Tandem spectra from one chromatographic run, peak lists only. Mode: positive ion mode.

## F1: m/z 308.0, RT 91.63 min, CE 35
175.0;2.3%
201.9;17.7%
208.0;5.1%
209.0;5.3%
244.0;59.6%
245.1;7.6%
265.8;43.3%
279.9;100.0%
290.2;5.8%
307.9;98.0%

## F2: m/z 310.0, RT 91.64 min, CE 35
176.9;2.4%
202.0;6.0%
203.9;11.4%
208.0;2.1%
209.2;2.6%
243.9;18.2%
245.9;41.0%
247.0;5.5%
267.9;45.3%
281.9;100.0%
292.1;2.7%
309.9;93.1%

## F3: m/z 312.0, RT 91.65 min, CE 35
176.8;2.9%
203.8;9.0%
205.9;5.7%
210.1;3.7%
210.9;3.4%
245.9;38.8%
247.0;4.4%
247.9;19.6%
248.9;2.3%
252.2;3.2%
269.9;45.0%
270.9;2.7%
276.2;2.1%
283.9;98.9%
285.0;3.1%
294.1;7.8%
295.1;6.8%
302.6;2.7%
311.9;100.0%

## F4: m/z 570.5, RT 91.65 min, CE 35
283.2;2.1%
371.1;100.0%
541.5;4.8%
552.3;3.6%
553.1;26.7%

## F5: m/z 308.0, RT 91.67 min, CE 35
174.9;3.9%
201.9;13.5%
208.0;4.2%
209.1;5.3%
243.9;58.8%
245.0;7.2%
265.9;44.7%
279.9;100.0%
290.1;6.3%
308.0;90.2%

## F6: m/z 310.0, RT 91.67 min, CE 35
176.8;2.1%
201.9;5.8%
203.8;9.9%
208.0;2.9%
208.9;2.5%
243.9;20.4%
245.0;3.7%
246.0;39.4%
246.9;4.3%
267.9;45.6%
281.9;100.0%
292.0;2.7%
309.9;92.9%

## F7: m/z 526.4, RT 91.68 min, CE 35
327.1;100.0%
508.4;4.5%
509.0;52.3%

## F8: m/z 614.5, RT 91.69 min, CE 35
221.0;2.1%
309.1;3.5%
327.2;2.7%
371.2;2.8%
415.1;100.0%
448.0;3.3%
449.2;9.6%
597.0;21.7%

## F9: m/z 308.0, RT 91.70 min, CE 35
174.9;3.0%
180.0;2.2%
201.9;14.3%
208.0;6.5%
209.0;4.7%
244.0;59.3%
245.0;8.2%
265.8;45.2%
279.9;100.0%
280.9;2.2%
290.0;5.9%
307.9;96.1%

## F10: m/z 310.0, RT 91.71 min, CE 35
176.9;2.0%
201.8;5.2%
204.0;10.6%
208.0;3.4%
209.0;4.0%
243.9;20.8%
245.2;3.0%
246.0;40.7%
247.0;4.3%
267.9;40.8%
281.9;100.0%
292.0;2.9%
309.9;93.7%

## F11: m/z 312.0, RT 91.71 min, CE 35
156.1;3.3%
178.9;3.3%
203.9;14.1%
205.8;5.1%
210.9;3.4%
241.9;2.5%
245.9;43.6%
246.9;6.9%
248.0;21.6%
248.9;2.5%
254.1;3.1%
269.9;45.1%
270.8;3.4%
283.9;96.2%
284.9;3.2%
294.0;8.1%
295.0;5.4%
311.9;100.0%

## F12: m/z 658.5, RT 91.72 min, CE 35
264.8;2.1%
309.0;2.6%
353.1;3.2%
371.2;3.4%
415.2;3.9%
459.2;100.0%
641.1;20.8%

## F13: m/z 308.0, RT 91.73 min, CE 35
175.0;2.1%
201.9;14.1%
207.9;4.0%
209.0;5.3%
243.9;50.7%
245.1;8.4%
265.8;43.4%
279.9;100.0%
281.1;2.3%
290.2;7.2%
307.9;93.2%

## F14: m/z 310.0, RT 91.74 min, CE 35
176.9;2.0%
201.9;5.5%
204.0;8.9%
207.9;3.0%
209.0;3.3%
210.9;2.0%
244.0;20.6%
245.0;2.9%
246.0;40.9%
247.1;4.3%
267.8;41.5%
281.9;100.0%
292.1;2.5%
309.9;99.6%

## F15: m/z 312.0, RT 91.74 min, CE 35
155.9;4.2%
203.8;11.6%
206.0;5.7%
209.9;2.5%
211.0;4.2%
242.1;2.2%
245.9;44.8%
247.0;4.6%
247.9;19.0%
249.0;4.4%
267.1;2.4%
269.8;45.4%
283.9;100.0%
285.0;3.0%
294.0;6.9%
295.0;4.1%
311.9;93.9%

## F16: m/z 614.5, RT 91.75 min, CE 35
327.1;3.3%
415.1;100.0%
448.2;3.6%
449.2;9.2%
596.5;2.3%
597.2;18.1%

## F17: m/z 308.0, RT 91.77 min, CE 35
174.9;3.2%
179.9;2.1%
201.9;16.4%
208.0;4.7%
209.0;5.9%
243.9;59.1%
245.0;7.2%
265.8;44.9%
279.9;100.0%
290.1;5.2%
307.9;95.7%

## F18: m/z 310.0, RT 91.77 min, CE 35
201.9;3.8%
203.9;9.9%
209.0;3.1%
243.9;16.1%
245.2;4.2%
246.0;39.4%
247.0;4.2%
267.8;46.2%
281.9;100.0%
292.1;2.3%
309.9;96.9%

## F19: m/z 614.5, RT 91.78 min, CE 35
220.9;2.5%
265.1;2.0%
327.2;2.8%
371.1;2.0%
415.1;100.0%
448.2;3.5%
449.3;8.1%
597.1;21.6%

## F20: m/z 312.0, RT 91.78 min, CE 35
155.9;2.7%
176.9;2.1%
182.2;3.1%
203.9;8.1%
205.9;5.7%
210.0;2.9%
211.0;3.7%
245.9;33.3%
246.9;6.7%
248.0;20.3%
249.0;5.1%
252.0;2.1%
269.8;43.6%
270.9;2.3%
276.3;2.6%
283.9;100.0%
285.0;6.0%
294.0;10.1%
295.2;2.6%
311.9;92.3%

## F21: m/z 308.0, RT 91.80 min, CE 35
174.9;2.9%
179.9;2.1%
201.9;17.0%
208.0;4.4%
209.0;4.6%
243.9;58.2%
245.0;7.6%
265.9;45.3%
279.9;100.0%
290.0;5.8%
307.9;92.9%

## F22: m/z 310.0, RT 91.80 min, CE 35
201.9;4.8%
204.0;10.0%
208.1;2.9%
209.0;3.7%
244.0;17.1%
245.0;2.7%
246.0;37.6%
246.9;3.7%
267.9;43.8%
282.0;95.5%
292.0;2.8%
309.8;100.0%

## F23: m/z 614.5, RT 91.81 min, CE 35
327.2;2.9%
371.1;2.5%
415.2;100.0%
448.2;4.0%
449.2;7.5%
597.2;16.2%

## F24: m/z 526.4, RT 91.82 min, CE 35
327.1;100.0%
509.0;54.2%

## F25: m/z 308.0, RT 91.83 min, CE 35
175.0;3.9%
201.9;16.2%
208.0;4.8%
209.0;5.4%
243.9;61.9%
245.0;7.8%
265.9;44.5%
279.9;100.0%
290.1;6.5%
307.9;94.9%

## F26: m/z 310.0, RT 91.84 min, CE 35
176.9;2.2%
201.9;4.2%
204.0;10.3%
208.0;3.6%
208.9;3.2%
243.9;19.7%
245.9;39.0%
246.9;4.8%
267.9;45.3%
281.9;100.0%
292.2;2.6%
309.9;94.5%

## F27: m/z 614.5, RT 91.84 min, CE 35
308.9;2.4%
327.2;2.8%
415.1;100.0%
448.1;3.8%
449.2;8.3%
596.4;3.5%
597.2;14.9%

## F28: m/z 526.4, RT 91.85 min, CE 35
327.1;100.0%
509.0;61.4%

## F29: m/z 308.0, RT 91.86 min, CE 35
174.7;2.9%
201.9;15.8%
208.1;4.5%
209.1;3.7%
244.0;56.7%
244.9;5.8%
265.8;40.6%
279.9;100.0%
290.0;5.8%
307.8;93.0%

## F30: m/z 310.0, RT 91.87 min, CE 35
201.9;6.0%
203.9;10.7%
208.0;3.0%
209.0;3.0%
211.0;2.2%
244.0;20.3%
245.1;3.7%
246.0;36.2%
247.0;4.3%
267.9;48.3%
281.9;100.0%
309.9;94.4%

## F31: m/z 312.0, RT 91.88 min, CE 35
156.0;3.1%
176.9;2.6%
203.9;9.6%
205.9;7.1%
210.9;4.7%
246.0;28.6%
247.1;6.8%
248.0;15.5%
249.0;3.2%
269.8;42.4%
270.9;3.5%
283.9;100.0%
294.0;7.3%
295.1;6.4%
311.9;87.6%

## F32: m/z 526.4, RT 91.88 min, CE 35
327.1;100.0%
509.0;57.2%

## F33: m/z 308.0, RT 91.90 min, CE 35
174.8;2.4%
201.9;15.6%
208.0;4.6%
209.0;6.3%
243.9;54.7%
245.0;8.2%
265.9;41.9%
279.9;100.0%
290.1;7.0%
308.0;89.5%

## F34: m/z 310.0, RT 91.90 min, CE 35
176.9;2.0%
202.0;4.5%
203.8;10.7%
208.0;2.5%
209.1;3.4%
210.0;2.2%
243.9;20.4%
245.2;6.3%
245.9;32.7%
247.0;4.6%
267.8;44.6%
281.9;98.1%
292.1;2.5%
310.0;100.0%

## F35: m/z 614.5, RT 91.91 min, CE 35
221.0;2.3%
309.1;2.5%
327.1;3.0%
371.2;3.6%
415.1;100.0%
448.1;3.6%
449.2;9.7%
596.4;2.4%
597.1;18.9%

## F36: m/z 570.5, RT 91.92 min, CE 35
371.1;100.0%
541.4;4.5%
553.0;31.7%

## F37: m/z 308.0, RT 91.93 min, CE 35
174.8;2.2%
201.9;16.6%
208.0;3.3%
209.0;4.3%
243.9;52.4%
245.0;7.2%
265.8;41.0%
279.9;100.0%
281.0;2.5%
290.1;5.2%
307.9;99.4%

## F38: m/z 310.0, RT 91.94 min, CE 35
201.9;5.2%
203.9;11.1%
207.9;2.5%
209.0;3.0%
243.9;21.4%
245.8;40.9%
246.9;4.5%
267.8;46.1%
281.9;100.0%
309.9;96.8%

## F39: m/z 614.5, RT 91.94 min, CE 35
327.2;2.6%
371.1;3.1%
415.1;100.0%
448.0;3.3%
449.2;9.4%
596.5;2.6%
597.2;16.3%

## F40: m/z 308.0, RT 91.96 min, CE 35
174.9;2.9%
201.9;15.6%
208.0;4.7%
209.0;4.0%
244.0;53.4%
244.9;6.9%
265.9;40.3%
279.9;100.0%
290.1;6.0%
307.9;90.7%

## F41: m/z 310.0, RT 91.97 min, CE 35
201.9;4.9%
203.8;9.4%
207.9;2.4%
209.0;2.5%
244.0;16.7%
246.0;38.7%
247.0;3.8%
267.8;47.4%
281.9;100.0%
292.1;2.8%
309.9;90.9%

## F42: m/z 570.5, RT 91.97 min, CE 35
371.1;100.0%
541.4;4.7%
552.5;3.4%
553.2;29.1%

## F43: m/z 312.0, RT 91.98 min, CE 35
156.1;2.2%
178.8;2.6%
203.9;6.2%
205.9;5.6%
210.9;3.3%
246.0;43.3%
247.0;3.5%
248.0;20.1%
249.1;7.6%
269.9;44.4%
270.9;2.3%
283.9;100.0%
294.0;10.8%
295.0;3.3%
312.0;91.7%

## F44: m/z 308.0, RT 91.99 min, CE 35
174.9;2.8%
202.0;16.2%
208.0;4.0%
209.0;3.8%
243.9;53.7%
245.0;6.3%
265.8;36.9%
279.9;100.0%
281.0;2.2%
290.1;4.9%
307.9;81.1%

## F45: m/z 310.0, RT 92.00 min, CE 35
201.9;4.9%
203.9;8.9%
208.0;3.1%
209.0;2.7%
244.0;19.1%
245.1;2.4%
246.0;37.5%
246.9;3.1%
267.9;41.6%
281.9;100.0%
292.0;2.6%
309.9;99.0%

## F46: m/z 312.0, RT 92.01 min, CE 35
156.0;2.6%
176.9;3.9%
203.8;14.6%
205.8;7.2%
209.9;2.7%
211.0;4.4%
241.8;2.3%
245.9;42.8%
246.9;4.5%
248.0;25.3%
248.9;3.1%
254.0;2.5%
265.9;2.5%
267.0;2.4%
269.9;48.7%
276.0;3.9%
283.9;99.0%
284.8;3.1%
294.0;10.1%
295.0;5.5%
311.9;100.0%

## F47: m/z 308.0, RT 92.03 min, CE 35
175.0;3.0%
201.9;13.0%
208.0;3.1%
209.0;3.6%
244.0;55.5%
245.0;9.7%
265.9;45.0%
279.9;100.0%
290.2;6.8%
307.9;87.3%

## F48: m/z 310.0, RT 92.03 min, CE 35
176.8;2.7%
202.0;4.5%
203.9;8.5%
208.0;3.4%
209.0;3.5%
244.0;17.7%
245.1;3.7%
246.0;35.4%
247.0;6.6%
267.9;43.3%
281.9;100.0%
309.9;89.4%

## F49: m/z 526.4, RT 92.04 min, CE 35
327.1;100.0%
508.4;7.4%
509.1;55.2%

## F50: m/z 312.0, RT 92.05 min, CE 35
176.7;2.9%
178.8;2.5%
203.9;10.7%
205.8;4.8%
210.1;5.1%
211.2;4.1%
241.8;2.2%
245.9;36.2%
246.9;8.3%
248.0;22.2%
248.8;3.5%
269.8;43.6%
283.4;15.1%
284.0;100.0%
294.0;9.2%
295.0;5.3%
311.9;95.4%

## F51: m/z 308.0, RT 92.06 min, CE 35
174.9;3.0%
201.9;16.4%
207.9;5.8%
209.0;4.4%
244.0;59.2%
245.1;6.3%
265.8;44.0%
279.9;100.0%
290.0;7.2%
307.9;89.3%

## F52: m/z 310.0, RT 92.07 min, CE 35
202.0;5.5%
203.9;12.5%
207.9;2.2%
209.0;3.2%
211.0;2.5%
243.9;18.8%
245.3;5.7%
245.9;39.0%
247.0;4.9%
267.9;44.9%
281.8;100.0%
292.1;2.7%
309.9;96.3%

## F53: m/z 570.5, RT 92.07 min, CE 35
371.1;100.0%
541.5;5.2%
552.4;2.7%
553.2;27.1%

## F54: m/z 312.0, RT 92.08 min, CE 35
156.1;3.6%
176.8;2.8%
203.9;13.7%
205.9;5.6%
209.0;2.5%
210.9;2.5%
241.8;2.6%
246.0;40.5%
246.9;5.5%
247.9;19.5%
249.0;2.3%
266.9;2.2%
269.9;50.5%
271.0;2.1%
283.9;100.0%
294.1;7.2%
295.1;3.9%
312.0;86.6%

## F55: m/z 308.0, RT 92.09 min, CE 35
174.9;2.4%
202.0;17.2%
208.0;4.8%
209.0;4.7%
243.9;57.5%
244.9;7.1%
265.9;41.3%
279.9;100.0%
290.0;7.4%
308.0;90.6%

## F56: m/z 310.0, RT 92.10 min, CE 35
201.9;4.0%
203.9;10.1%
208.0;2.8%
209.9;2.2%
244.0;15.0%
245.2;4.2%
246.0;36.9%
247.0;5.4%
267.8;42.5%
281.9;100.0%
292.2;2.5%
309.9;96.0%

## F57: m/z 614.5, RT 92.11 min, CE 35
221.0;2.4%
327.1;3.5%
371.2;2.2%
415.1;100.0%
448.2;3.2%
449.1;9.7%
597.0;21.5%

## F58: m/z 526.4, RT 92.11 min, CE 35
327.1;100.0%
508.9;57.5%

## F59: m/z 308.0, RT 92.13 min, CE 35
174.9;2.1%
201.9;16.0%
208.1;4.2%
209.1;4.0%
244.0;60.1%
244.9;7.4%
265.8;43.9%
279.9;100.0%
290.0;5.7%
307.9;96.0%

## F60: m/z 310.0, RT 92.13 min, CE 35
176.9;2.1%
201.9;4.5%
204.0;9.0%
208.0;2.9%
209.0;4.0%
210.0;2.4%
244.0;18.3%
245.8;40.2%
247.0;5.1%
267.8;48.8%
281.9;100.0%
292.2;2.1%
309.9;92.4%

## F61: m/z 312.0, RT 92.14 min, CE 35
182.1;2.2%
203.9;9.6%
205.9;7.7%
208.3;2.1%
210.1;3.8%
211.0;4.5%
246.0;41.9%
246.9;6.2%
248.0;19.6%
249.0;3.4%
269.9;37.6%
271.1;4.3%
284.0;100.0%
285.0;2.0%
294.0;6.2%
295.0;6.9%
311.9;84.0%

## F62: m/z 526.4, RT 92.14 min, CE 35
327.1;100.0%
509.0;59.7%

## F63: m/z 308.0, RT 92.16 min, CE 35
174.9;3.5%
201.9;15.4%
208.0;4.3%
209.1;5.4%
243.9;60.0%
244.9;8.3%
265.8;39.3%
279.9;100.0%
290.0;6.3%
307.9;89.3%

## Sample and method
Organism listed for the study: Solanum lycopersicum
Acquired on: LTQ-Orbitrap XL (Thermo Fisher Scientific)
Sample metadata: isolate: KTP001; tissue: fruit; dev stage: stage 4 fruit; organism: Solanum lycopersicum
Dataset: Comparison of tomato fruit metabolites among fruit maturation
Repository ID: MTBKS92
